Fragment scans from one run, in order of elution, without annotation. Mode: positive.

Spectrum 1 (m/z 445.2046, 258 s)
m/z (Th)       intensity (%)
249.026        3
313.158        3
333.079        39
334.082        2
335.099        6
347.140        2
445.206        100

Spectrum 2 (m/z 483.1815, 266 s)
m/z (Th)       intensity (%)
235.128        7
245.063        12
271.044        21
289.052        6
339.117        10
397.182        15
398.180        5
439.195        35
440.196        7
483.184        100

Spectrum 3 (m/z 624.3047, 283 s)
m/z (Th)       intensity (%)
477.990        4
540.005        10
558.017        3
622.029        100

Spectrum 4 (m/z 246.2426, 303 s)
m/z (Th)       intensity (%)
88.074         5
102.091        9
106.085        13
202.217        5
228.233        17
246.244        100

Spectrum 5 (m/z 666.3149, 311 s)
m/z (Th)       intensity (%)
109.027        5
127.039        12
147.117        5
187.058        12
187.145        5
229.075        5
247.081        8
421.341        7
540.004        6
621.952        6
622.030        100
623.031        11

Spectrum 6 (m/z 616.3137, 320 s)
m/z (Th)       intensity (%)
109.027        19
133.102        20
141.020        32
145.048        100
203.179        23
217.160        19
405.347        22
413.976        22
423.361        30
455.971        31
475.995        28
477.985        36
540.008        87
558.012        62

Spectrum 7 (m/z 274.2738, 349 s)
m/z (Th)       intensity (%)
102.091        5
106.086        7
135.044        9
230.245        5
256.262        17
274.275        100

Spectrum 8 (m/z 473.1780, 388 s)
m/z (Th)       intensity (%)
304.264        4
335.258        14
473.178        100

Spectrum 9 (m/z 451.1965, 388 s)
m/z (Th)       intensity (%)
111.043        15
149.023        67
155.070        26
156.073        6
173.082        6
193.049        100
194.050        17
217.086        21
237.073        22
255.086        20
261.109        15
279.123        9
323.149        18
451.197        34

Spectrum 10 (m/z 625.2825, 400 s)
m/z (Th)       intensity (%)
477.988        5
540.006        11
558.016        4
622.029        100
623.032        26

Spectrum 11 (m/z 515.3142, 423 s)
m/z (Th)       intensity (%)
86.096         4
104.104        16
146.981        12
184.071        24
313.273        25
459.249        100
460.252        10
475.218        9
478.334        5

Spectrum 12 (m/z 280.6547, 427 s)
m/z (Th)       intensity (%)
86.098         31
104.106        34
124.999        83
130.999        28
136.931        34
139.031        28
154.942        55
172.950        56
181.028        28
184.073        100
190.960        38
198.968        31
216.979        42
246.987        31

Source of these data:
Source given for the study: food metagenome
Acquired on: maXis
Preparation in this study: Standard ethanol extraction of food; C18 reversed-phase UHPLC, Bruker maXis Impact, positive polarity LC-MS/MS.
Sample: material: food; extract: ethanol; method: C18 RP-UHPLC, positive polarity, maXis Impact
Dataset: GFOP - Food - Plate9 complex
Tags: Global FoodOmics, GFOP, food, complex, metabolome, microbiome
Repository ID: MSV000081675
